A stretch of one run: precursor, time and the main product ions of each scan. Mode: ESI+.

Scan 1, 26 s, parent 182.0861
91.0611 100.0 | 136.0815 65.5 | 119.0555 56.5 | 123.0502 48.2 | 95.0558 40.9 |
131.0243 23.7 | 149.0351 22.0 | 107.0556 12.5 | 105.0507 8.8 | 113.0140 6.8 |
147.0500 6.7 | 118.0724 6.4 | 135.0987 4.8 | 137.0850 4.4 | 124.0517 4.4 |
109.0720 4.1

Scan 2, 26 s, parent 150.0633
105.0100 100.0 | 87.0000 95.4 | 84.0515 76.8 | 123.0204 56.7 | 146.0364 40.7 |
128.0252 31.8 | 100.0308 22.8 | 118.0420 18.8 | 106.0111 15.5 | 110.0155 13.3 |
82.0221 12.3 | 68.9888 12.2 | 125.0162 11.6 | 85.0350 10.8 | 133.0562 10.7 |
96.9968 10.2 | 69.9913 9.3 | 107.0080 8.5 | 94.0717 7.8 | 61.0177 6.9 |
124.0195 6.6 | 129.0269 6.6

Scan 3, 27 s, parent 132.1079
86.1033 100.0 | 70.0706 12.2 | 84.0883 11.4 | 69.0778 9.3 | 84.0523 5.2

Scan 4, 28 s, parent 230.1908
100.0824 100.0 | 114.0974 19.1 | 205.0244 19.1 | 230.1906 13.9 | 228.1472 10.0 |
187.0136 9.0 | 162.0668 8.7 | 117.0095 8.3 | 159.0199 7.7 | 112.0566 7.3 |
87.0000 7.1 | 162.0314 6.9 | 144.0219 6.8 | 119.0069 6.4 | 105.0097 6.2 |
150.0674 6.1 | 213.1667 6.1 | 84.0885 6.1 | 72.0883 6.0 | 149.0346 5.8 |
160.0325 5.3 | 185.0394 4.7

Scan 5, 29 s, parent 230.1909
100.0824 100.0 | 114.0975 12.6 | 230.1915 12.0 | 205.0250 11.8 | 187.0139 8.6 |
131.0260 7.9 | 228.1463 6.3 | 84.0889 6.1 | 150.0662 6.1 | 213.1650 5.1 |
117.0098 4.9 | 101.0864 4.8 | 149.0346 4.4 | 110.0778 4.3 | 177.0298 4.3 |
112.0569 4.1

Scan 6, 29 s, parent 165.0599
84.9669 100.0 | 95.0558 65.0 | 105.0511 31.2 | 123.0506 23.4 | 149.0515 21.5 |
102.9764 21.4 | 120.9867 17.7 | 137.0346 13.6 | 138.9949 13.6 | 103.0608 13.3 |
119.0273 13.0 | 154.9939 11.6 | 119.0513 11.4 | 124.0567 9.1 | 91.0639 9.0 |
157.0057 9.0 | 77.0458 8.8 | 102.0961 8.7 | 135.0368 8.6 | 101.0144 8.4 |
96.0563 7.6 | 130.9831 7.4

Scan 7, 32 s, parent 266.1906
221.1693 100.0 | 137.1136 88.4 | 266.1923 42.6 | 136.0682 32.5 | 218.9875 31.4 |
190.9931 23.4 | 122.0778 22.4 | 162.9992 15.6 | 205.1743 15.1 | 222.1713 14.4 |
137.0505 14.0 | 191.9945 10.4 | 200.9759 8.5 | 220.9864 8.2 | 219.9885 7.6 |
164.9986 7.3 | 144.0537 7.0 | 138.1168 6.9 | 163.1282 6.9 | 152.0610 6.5 |
192.9944 6.2 | 84.0889 5.6

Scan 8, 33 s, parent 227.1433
227.1421 100.0 | 149.1136 87.4 | 135.0969 54.7 | 100.0822 44.2 | 209.1332 26.1 |
191.1241 20.3 | 137.1120 18.5 | 136.1049 16.6 | 174.9886 16.4 | 205.0272 12.0 |
163.1288 11.7 | 114.0985 11.5 | 136.0814 9.6 | 110.0765 9.6 | 165.1067 9.6 |
142.0899 9.0 | 179.1232 8.2 | 158.0161 8.1 | 149.0339 7.9 | 94.0704 7.7 |
212.9981 7.6 | 112.0556 7.5

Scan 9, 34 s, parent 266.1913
136.0676 100.0 | 221.1696 50.9 | 137.1130 34.2 | 266.1911 22.8 | 122.0772 10.2 |
218.9886 9.4 | 205.1745 7.7 | 84.0878 7.4 | 144.0539 7.2 | 190.9947 6.7 |
137.0525 6.5 | 222.1717 6.0 | 152.0647 4.7 | 163.0002 4.0

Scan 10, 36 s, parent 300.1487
121.0711 100.0 | 150.0968 36.8 | 84.0880 12.8 | 122.0737 12.8 | 254.0582 11.8 |
282.1382 7.6 | 136.0679 7.0 | 236.0470 5.5 | 129.1079 4.6 | 95.0675 4.1 |
152.0768 4.1 | 103.0612 4.0

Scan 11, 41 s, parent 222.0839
162.0603 100.0 | 134.0660 22.7 | 144.0505 19.0 | 116.0564 11.2 | 85.0352 8.4 |
164.0388 6.4 | 84.0889 4.8 | 163.0642 4.7 | 132.0504 4.5 | 106.0721 4.3 |
136.0689 4.1

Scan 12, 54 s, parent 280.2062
235.1848 100.0 | 280.2067 47.2 | 151.1284 43.8 | 120.0872 28.5 | 236.1859 17.5 |
219.1910 12.8 | 232.1141 11.3 | 121.0702 9.5 | 84.0876 9.3 | 150.1175 7.7 |
152.1314 7.2 | 169.9355 6.9 | 103.0623 4.8 | 136.0730 4.6 | 178.0923 4.6 |
201.9321 4.2 | 237.1868 4.1 | 203.9453 4.1

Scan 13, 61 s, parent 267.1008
120.0518 100.0 | 123.0503 38.2 | 136.0673 27.2 | 134.0659 13.3 | 152.0753 12.9 |
121.0544 12.6 | 92.0565 10.8 | 221.1709 10.6 | 130.0723 9.0 | 95.0572 8.6 |
84.0878 7.0 | 110.0692 6.7 | 120.0869 6.4 | 129.1054 5.8 | 213.0197 5.4 |
147.0544 5.3 | 137.1121 5.1 | 163.1288 4.9 | 265.1517 4.9 | 198.9360 4.5 |
211.0354 4.4

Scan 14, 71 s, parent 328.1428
132.0863 100.0 | 178.0918 23.3 | 263.9105 10.6 | 110.0774 9.2 | 284.0494 7.7 |
133.0925 7.4 | 130.0697 7.3 | 326.2134 6.3 | 280.1744 4.8 | 150.0988 4.6 |
249.0617 4.1 | 282.0409 4.1 | 222.0101 4.1

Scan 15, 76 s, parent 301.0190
186.0945 100.0 | 221.0637 54.0 | 185.0864 39.3 | 108.0745 36.1 | 187.0957 15.8 |
223.0600 13.8 | 230.9341 13.8 | 204.0362 12.3 | 248.9416 11.9 | 107.0670 9.8 |
219.0487 9.6 | 263.9116 7.5 | 222.0652 7.2 | 202.1110 6.9 | 169.0655 6.6 |
84.0896 6.2 | 188.0755 6.2 | 182.0379 5.8 | 187.0341 5.7 | 212.9239 5.6 |
266.9556 4.4

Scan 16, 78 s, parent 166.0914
120.0868 100.0 | 84.9661 97.9 | 103.0603 75.5 | 102.9763 23.9 | 133.9864 13.8 |
105.0508 11.1 | 142.9939 10.0 | 117.0644 9.1 | 144.0510 9.0 | 128.0539 6.0 |
120.9863 5.9 | 91.0613 5.8 | 121.0895 5.7 | 119.0787 5.0 | 77.0464 4.7

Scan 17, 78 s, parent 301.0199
186.0953 100.0 | 221.0624 59.8 | 185.0865 36.5 | 108.0746 27.5 | 223.0618 16.7 |
204.0368 10.3 | 187.0989 9.4 | 248.9434 8.3 | 107.0680 7.2 | 219.0471 6.8 |
169.0657 5.2 | 170.0756 4.8 | 222.0661 4.7 | 202.1109 4.5 | 263.9153 4.4 |
261.9102 4.3 | 146.0701 4.3 | 130.0929 4.2 | 266.9597 4.1

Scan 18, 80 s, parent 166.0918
120.0869 100.0 | 84.9677 83.2 | 103.0610 54.1 | 142.9915 26.2 | 102.9775 23.5 |
133.9865 14.3 | 105.0517 12.1 | 115.9759 6.5 | 138.9998 5.7 | 93.0785 5.6 |
104.0653 5.5

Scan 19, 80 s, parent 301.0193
186.0945 100.0 | 221.0633 73.8 | 185.0872 44.5 | 108.0742 27.4 | 223.0612 11.5 |
187.0984 11.5 | 204.0349 10.3 | 107.0655 10.1 | 219.0486 8.8 | 248.9447 6.8 |
230.9349 6.6 | 263.9120 6.3 | 169.0674 6.1 | 84.0890 6.1 | 222.0676 6.0 |
202.1140 5.7 | 261.9166 5.2 | 188.0755 4.6 | 212.9235 4.5 | 266.9565 4.4

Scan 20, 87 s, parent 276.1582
234.9558 100.0 | 252.9657 36.7 | 216.9448 18.7 | 198.9357 9.7 | 236.9526 8.7 |
235.9558 7.7 | 174.9892 4.6 | 169.9405 4.5 | 253.9635 4.5 | 86.1036 4.5

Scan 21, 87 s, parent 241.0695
144.0858 100.0 | 115.0617 15.3 | 145.0885 13.6 | 161.0188 9.3 | 143.0062 8.8 |
130.0739 8.4 | 179.0245 8.1 | 188.0285 6.9 | 184.9747 6.4 | 142.0695 6.1 |
224.0472 5.6 | 177.0672 4.8

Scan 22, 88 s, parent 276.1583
234.9558 100.0 | 252.9670 26.7 | 216.9453 11.9 | 198.9342 10.8 | 235.9556 9.1 |
236.9563 7.6 | 86.1032 4.1 | 132.1086 4.0

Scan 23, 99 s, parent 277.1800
234.9556 100.0 | 252.9659 34.5 | 100.0823 27.0 | 118.0918 17.8 | 216.9448 14.0 |
136.0821 12.8 | 236.9544 10.4 | 198.9355 8.7 | 235.9551 8.6 | 186.9415 4.9 |
253.9647 4.6 | 170.9709 4.5 | 248.9459 4.2 | 91.0608 4.0

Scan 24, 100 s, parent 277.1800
234.9559 100.0 | 100.0829 31.7 | 252.9682 29.7 | 118.0926 22.8 | 216.9465 13.2 |
235.9544 10.6 | 198.9353 8.9 | 136.0805 7.7 | 236.9510 7.5 | 82.0727 4.0

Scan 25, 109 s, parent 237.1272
234.9558 100.0 | 216.9448 15.5 | 198.9342 12.2 | 120.0878 11.7 | 203.9449 10.6 |
201.9286 8.5 | 169.9355 6.6 | 185.9321 4.4 | 184.9728 4.2 | 204.9520 4.2 |
183.9214 4.0

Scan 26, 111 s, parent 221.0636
186.0944 100.0 | 108.0745 95.1 | 185.0872 91.9 | 221.0648 35.0 | 107.0672 20.9 |
170.0780 14.5 | 187.0981 14.0 | 176.9865 10.2 | 120.0875 8.5 | 84.9672 7.9 |
109.0769 7.0 | 95.0688 6.9 | 116.9889 5.5 | 120.0510 5.2

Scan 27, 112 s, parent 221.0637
186.0951 100.0 | 108.0744 76.8 | 185.0878 73.1 | 107.0680 27.3 | 221.0640 23.1 |
159.0851 10.2 | 187.0959 9.2 | 160.0905 8.6 | 120.0880 6.5 | 169.0687 6.1 |
81.0640 6.0 | 170.0766 5.8 | 174.9911 5.8 | 79.0378 5.2 | 146.0757 4.7 |
103.0605 4.7

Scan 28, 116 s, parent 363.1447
304.0959 100.0 | 278.1171 48.9 | 260.1082 27.7 | 305.0971 17.5 | 86.0430 10.5 |
176.0752 9.5 | 232.1144 8.6 | 337.2090 6.5 | 261.1097 6.4 | 150.0636 6.3 |
279.1237 5.3 | 111.0628 4.3 | 248.9462 4.3 | 224.0638 4.1 | 187.1507 4.0 |
328.9321 4.0

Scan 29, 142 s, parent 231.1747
72.0883 100.0 | 116.0767 48.4 | 86.1036 38.9 | 70.0706 15.1 | 132.1075 12.3 |
73.0899 7.3 | 185.0766 6.9 | 84.0893 6.6 | 216.9456 5.5 | 172.0816 5.5 |
144.0856 5.0 | 158.9308 4.2 | 169.0958 4.2

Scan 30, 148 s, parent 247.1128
156.0859 100.0 | 182.0681 44.6 | 129.0759 29.6 | 144.0853 25.9 | 230.1082 22.0 |
152.0582 15.5 | 151.0507 13.5 | 130.0708 12.8 | 158.0999 12.0 | 84.0870 12.0 |
217.1018 11.6 | 202.0784 11.4 | 215.0823 10.9 | 173.0850 10.6 | 174.0959 10.5 |
214.0857 9.9 | 184.0825 9.8 | 146.0646 9.4 | 183.0740 9.1 | 107.0555 9.0 |
132.0868 8.1 | 228.0744 7.5

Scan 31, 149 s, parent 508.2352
161.0975 100.0 | 189.0913 73.0 | 185.0971 62.0 | 116.0764 57.0 | 203.1063 55.0 |
272.1280 35.0 | 402.1910 31.0 | 221.1174 28.9 | 143.0874 28.2 | 342.1697 27.9 |
120.0721 26.6 | 231.1030 22.3 | 290.1377 22.1 | 213.0907 21.7 | 360.1772 18.1 |
102.0618 17.5 | 358.1982 16.4 | 103.0942 14.3 | 85.0355 12.7 | 296.1256 11.9 |
273.1318 9.8 | 350.1571 9.5

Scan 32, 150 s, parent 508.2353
161.0975 100.0 | 116.0776 75.0 | 185.0970 68.4 | 189.0924 66.7 | 203.1073 55.2 |
272.1281 41.8 | 221.1173 36.3 | 143.0868 33.5 | 120.0715 32.4 | 231.1024 24.3 |
290.1385 20.6 | 402.1899 20.0 | 360.1796 19.8 | 342.1685 19.1 | 102.0616 17.4 |
358.2024 17.4 | 213.0917 17.0 | 103.0927 14.5 | 308.1480 13.9 | 85.0355 13.8 |
171.0799 12.7 | 296.1287 11.3

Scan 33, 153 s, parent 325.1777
134.0664 100.0 | 86.1032 83.9 | 144.0875 63.3 | 131.0866 58.7 | 132.1082 52.0 |
180.0709 48.3 | 221.0962 40.0 | 162.0608 38.7 | 136.0810 34.0 | 179.0882 29.2 |
124.0460 25.1 | 98.0669 23.7 | 137.0675 23.4 | 110.0739 22.2 | 84.0879 22.0 |
213.1272 21.9 | 130.0923 21.8 | 152.0771 21.3 | 135.0966 20.7 | 195.0835 19.0 |
151.0924 18.4 | 177.1080 18.3

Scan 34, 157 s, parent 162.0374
116.0554 100.0 | 144.0509 61.1 | 134.0659 41.6 | 89.0454 37.6 | 107.0555 13.6 |
117.0612 11.9 | 133.0583 9.6 | 106.0718 7.8 | 145.0552 7.4 | 79.0622 4.2

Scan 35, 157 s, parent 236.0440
162.0605 100.0 | 144.0501 14.6 | 210.0494 13.3 | 134.0657 11.3 | 163.0629 10.5 |
220.0337 10.2 | 228.0563 10.0 | 116.0562 9.5 | 202.0226 7.7 | 192.0391 5.6 |
146.0663 5.4 | 208.0659 5.4 | 174.0273 4.6 | 208.0315 4.1

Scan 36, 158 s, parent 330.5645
162.0605 100.0 | 282.0323 43.4 | 256.0534 16.2 | 264.0219 15.4 | 238.0433 14.1 |
163.0634 9.8 | 208.0653 9.6 | 210.0487 8.9 | 300.0431 8.2 | 220.0322 7.9 |
254.0377 7.9 | 228.0585 7.0 | 202.0227 6.4 | 246.0123 5.9 | 283.0360 4.3 |
144.0502 4.3

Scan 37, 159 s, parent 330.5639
162.0603 100.0 | 282.0320 39.4 | 256.0528 15.3 | 238.0430 14.5 | 264.0216 14.5 |
163.0635 9.2 | 220.0324 9.1 | 210.0484 7.5 | 254.0373 7.0 | 300.0423 6.6 |
228.0580 6.5 | 202.0226 6.0 | 208.0652 5.1 | 246.0111 4.7 | 144.0497 4.6 |
190.0545 4.2

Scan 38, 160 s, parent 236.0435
162.0601 100.0 | 144.0500 20.4 | 134.0661 15.2 | 210.0468 11.6 | 220.0319 9.7 |
202.0215 9.0 | 116.0550 8.0 | 228.0582 7.6 | 163.0647 7.4 | 192.0371 5.2 |
148.0447 5.1 | 146.0675 4.1

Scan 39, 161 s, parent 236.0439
162.0604 100.0 | 144.0500 17.0 | 210.0498 15.6 | 134.0654 13.6 | 116.0554 12.1 |
228.0580 11.4 | 220.0333 11.4 | 163.0636 9.9 | 192.0383 5.7 | 202.0217 5.6 |
146.0666 4.4 | 208.0327 4.4 | 148.0447 4.1

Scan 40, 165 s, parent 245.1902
162.0607 100.0 | 238.0439 23.4 | 86.1040 20.4 | 210.0480 18.9 | 228.0583 16.9 |
144.0505 14.9 | 220.0332 14.4 | 116.0560 9.9 | 134.0658 9.7 | 202.0236 9.5 |
192.0378 9.3 | 236.0276 8.8 | 174.0272 7.1 | 163.0642 6.7 | 208.0338 4.7

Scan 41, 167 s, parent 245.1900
162.0599 100.0 | 238.0424 28.9 | 86.1038 27.1 | 210.0484 22.7 | 144.0494 15.7 |
228.0587 15.3 | 202.0233 12.9 | 220.0325 12.9 | 192.0378 10.0 | 134.0653 9.5 |
236.0259 6.4 | 163.0635 5.8 | 174.0257 5.4 | 136.0812 4.7 | 146.0663 4.7 |
116.0556 4.4

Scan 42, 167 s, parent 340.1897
147.0608 100.0 | 121.0820 39.1 | 322.1786 22.6 | 162.0609 19.6 | 282.0326 16.2 |
147.0964 11.1 | 110.0769 11.1 | 119.0650 10.9 | 163.0903 10.5 | 120.0848 8.9 |
340.1887 8.9 | 148.0643 8.1 | 177.0598 8.0 | 86.1027 7.8 | 146.0655 6.4 |
145.0824 6.4 | 256.0538 5.9 | 264.0180 5.9 | 136.0822 5.8 | 84.0893 5.8 |
181.1016 5.6 | 238.0423 5.1

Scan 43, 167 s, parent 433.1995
163.0440 100.0 | 230.0477 55.4 | 162.0610 42.5 | 282.0317 33.6 | 297.0800 28.3 |
149.0662 20.9 | 327.0906 17.3 | 148.0569 13.6 | 110.0776 12.1 | 229.1607 11.2 |
164.0469 10.6 | 165.0591 10.4 | 130.0943 10.3 | 135.0503 9.7 | 208.0648 9.5 |
225.0794 8.8 | 279.0670 8.6 | 84.0884 7.8 | 86.1029 7.2 | 137.0651 7.2 |
345.0947 6.9 | 161.0308 6.9

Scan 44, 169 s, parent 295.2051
206.1226 100.0 | 107.0557 78.7 | 278.1791 72.6 | 252.0486 17.3 | 161.1125 14.4 |
136.0815 13.4 | 191.0399 13.1 | 208.0601 12.8 | 207.1243 12.3 | 279.1808 11.5 |
149.0643 10.9 | 120.0859 10.5 | 162.0613 10.4 | 224.0539 8.9 | 226.0473 8.6 |
221.1330 8.3 | 102.0959 7.6 | 130.1293 7.4 | 121.0709 7.3 | 282.0318 6.9 |
84.0889 6.9 | 295.2060 6.5

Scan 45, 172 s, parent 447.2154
177.0593 100.0 | 145.0341 30.5 | 178.0626 15.0 | 175.0445 9.8 | 311.0940 8.3 |
359.1174 4.4

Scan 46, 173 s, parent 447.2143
177.0600 100.0 | 145.0341 34.0 | 175.0438 13.0 | 178.0624 10.4 | 311.0957 7.9 |
162.0621 4.6 | 117.0410 4.0

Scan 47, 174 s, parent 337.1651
234.1278 100.0 | 206.1221 85.0 | 319.2046 34.2 | 107.0567 26.0 | 162.0603 18.9 |
207.1245 17.3 | 146.0652 14.0 | 84.0879 13.4 | 235.1252 13.0 | 114.0988 12.2 |
143.1226 9.9 | 282.0356 9.4 | 276.1358 9.2 | 70.0731 9.1 | 110.0759 9.1 |
320.2067 9.1 | 136.0813 8.7 | 112.1182 8.6 | 86.0429 8.1 | 137.1168 7.7 |
176.0763 7.6 | 264.0253 7.6

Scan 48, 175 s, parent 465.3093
465.3104 100.0 | 130.0931 47.9 | 100.0820 43.2 | 171.1549 25.2 | 237.1017 22.3 |
201.1646 21.4 | 162.0604 19.0 | 349.2144 15.9 | 209.1067 12.3 | 156.0826 11.8 |
239.1168 11.6 | 110.0766 11.3 | 116.0770 11.2 | 208.0744 9.4 | 128.0781 9.1 |
136.0820 8.3 | 233.1041 8.1 | 191.0951 7.2 | 129.1068 7.1 | 155.0829 7.1 |
352.1936 7.0 | 317.2601 6.9

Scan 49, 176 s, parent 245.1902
86.1037 100.0 | 162.0618 13.0 | 102.0982 11.2 | 69.0781 9.2 | 84.0861 8.3 |
155.1246 7.3 | 132.1072 6.4 | 87.1080 6.1 | 209.0995 6.1 | 132.0532 6.0 |
238.0396 5.9 | 123.1222 4.3 | 120.0877 4.1

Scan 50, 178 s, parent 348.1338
330.1226 100.0 | 348.1336 80.6 | 132.0513 52.9 | 244.1111 35.4 | 248.1422 29.8 |
284.0189 26.9 | 187.1137 21.8 | 329.1196 17.6 | 84.0879 17.0 | 330.0259 16.9 |
211.0928 16.5 | 188.0952 15.3 | 170.0863 15.1 | 146.0657 13.9 | 311.1064 13.8 |
110.0779 13.6 | 300.0150 13.6 | 86.1033 13.1 | 331.1291 12.7 | 129.1093 12.5 |
328.0120 11.7 | 176.0770 11.4

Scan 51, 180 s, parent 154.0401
128.0559 100.0 | 146.0663 72.9 | 117.0644 15.3 | 145.0573 14.1 | 129.0535 11.7 |
116.0566 8.9 | 144.0490 8.9 | 128.0324 8.5 | 130.0702 8.3 | 134.0644 5.5 |
105.0514 5.2

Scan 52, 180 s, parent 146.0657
128.0554 100.0 | 146.0657 50.8 | 129.0525 21.5 | 117.0630 9.2 | 91.0612 8.3 |
118.0715 5.5 | 105.0515 4.8 | 130.0497 4.4 | 101.0451 4.2

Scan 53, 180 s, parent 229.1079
183.0969 100.0 | 146.0659 33.0 | 220.0329 15.2 | 202.0209 11.7 | 184.1012 11.6 |
158.1021 9.9 | 128.0555 8.2 | 115.0604 6.7 | 143.0788 4.9 | 142.0688 4.8 |
168.0753 4.4

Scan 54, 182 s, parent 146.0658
128.0555 100.0 | 146.0657 51.2 | 129.0547 32.8 | 91.0609 14.7 | 117.0638 11.5 |
105.0517 6.3 | 118.0705 5.4 | 130.0686 5.0 | 130.0483 4.7 | 119.0552 4.6 |
132.0498 4.4 | 102.0523 4.2

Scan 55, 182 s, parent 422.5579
266.0375 100.0 | 248.0282 41.8 | 230.0466 21.6 | 284.0475 18.6 | 230.0183 18.1 |
240.0588 17.7 | 214.0527 16.1 | 162.0608 14.4 | 146.0658 12.7 | 267.0400 12.3 |
238.0431 12.2 | 220.0335 9.2 | 204.0377 8.9 | 328.1567 8.7 | 180.0711 8.4 |
222.0503 8.3 | 379.0931 8.2 | 86.1036 7.7 | 134.0662 7.6 | 247.0598 6.1 |
136.0802 5.7 | 221.0942 5.4

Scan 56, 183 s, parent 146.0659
128.0556 100.0 | 146.0660 40.9 | 129.0540 28.4 | 91.0616 15.5 | 117.0636 10.8 |
118.0712 7.4 | 105.0516 6.5 | 132.0505 5.4 | 130.0496 4.5 | 101.0457 4.3

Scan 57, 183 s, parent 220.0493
146.0662 100.0 | 128.0555 35.3 | 162.0603 34.8 | 202.0216 26.8 | 147.0679 10.5 |
132.0494 9.8 | 107.0556 9.5 | 184.0127 9.4 | 118.0717 6.6 | 120.0869 6.0 |
204.0390 5.2 | 116.0564 5.0 | 144.0496 4.7 | 130.0728 4.6

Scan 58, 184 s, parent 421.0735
266.0381 100.0 | 248.0273 45.2 | 240.0588 20.7 | 238.0425 17.3 | 284.0485 14.5 |
222.0485 12.9 | 267.0413 12.5 | 230.0175 11.6 | 230.0464 11.3 | 214.0543 9.6 |
162.0611 8.8 | 146.0671 8.1 | 421.0723 7.4 | 220.0339 7.3 | 204.0375 7.3 |
249.0309 4.8 | 186.0276 4.4

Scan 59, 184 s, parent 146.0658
128.0556 100.0 | 146.0657 40.7 | 129.0538 30.4 | 91.0620 16.1 | 117.0624 10.7 |
132.0503 7.5 | 105.0511 6.6 | 118.0725 5.3 | 95.0564 4.7 | 130.0497 4.1 |
101.0452 4.1

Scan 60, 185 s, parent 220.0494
146.0657 100.0 | 162.0604 38.6 | 156.0629 36.4 | 128.0559 33.3 | 202.0244 25.6 |
183.0295 14.0 | 169.0309 12.9 | 174.0282 11.7 | 129.0560 9.9 | 184.0137 8.7 |
147.0744 7.7 | 130.0718 7.7 | 160.0255 7.3 | 91.0600 6.8 | 132.0534 6.7 |
199.0642 6.7 | 144.0504 6.5 | 184.0563 6.3 | 204.0360 6.3 | 107.0569 5.9 |
110.0777 5.4 | 134.0664 5.4

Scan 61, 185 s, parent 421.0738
266.0384 100.0 | 248.0265 48.7 | 276.2005 43.4 | 339.2301 43.0 | 321.2225 29.8 |
284.0475 20.1 | 230.0165 18.0 | 146.0650 17.7 | 238.0438 17.5 | 240.0604 15.5 |
275.2151 11.4 | 220.0329 11.0 | 120.0875 10.7 | 84.0875 9.7 | 204.0385 9.5 |
258.1886 9.5 | 222.0483 9.2 | 86.1036 9.1 | 230.0475 9.0 | 214.0533 8.9 |
159.0964 8.1 | 267.0393 7.8

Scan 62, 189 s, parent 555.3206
555.3195 100.0 | 537.3098 99.0 | 538.3134 37.8 | 100.0821 34.5 | 171.1550 20.0 |
421.2143 12.9 | 155.1233 12.3 | 438.2409 5.7 | 539.3152 5.7 | 225.0955 5.6 |
520.2842 5.2 | 271.2178 5.1 | 439.2264 5.1 | 422.2202 4.0

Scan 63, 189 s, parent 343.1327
343.1340 100.0 | 86.1035 16.3 | 213.0718 12.9 | 116.0759 9.5 | 325.1258 7.3 |
199.1878 6.5 | 84.0876 5.0 | 140.0760 4.2 | 168.0730 4.0 | 269.0615 3.7 |
110.0770 3.4 | 136.0827 3.1 | 108.0490 2.9 | 241.0688 2.8 | 126.0595 2.5 |
166.0515 2.3 | 120.0878 2.1 | 146.0666 2.1 | 122.0677 2.0 | 266.0391 2.0 |
70.0731 2.0 | 223.0580 1.9

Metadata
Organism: Mus musculus
MS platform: impact
Latitude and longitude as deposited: 32.84 N, 117.26 W
Material: feces
Method: LC-MS C18 positive ESI, maXis Impact
Time: day 90 post-infection
Health: Chagas disease (infected)
Treatment: Trypanosoma cruzi infection (CL+Luc)
Extract: 50% methanol
Infection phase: post
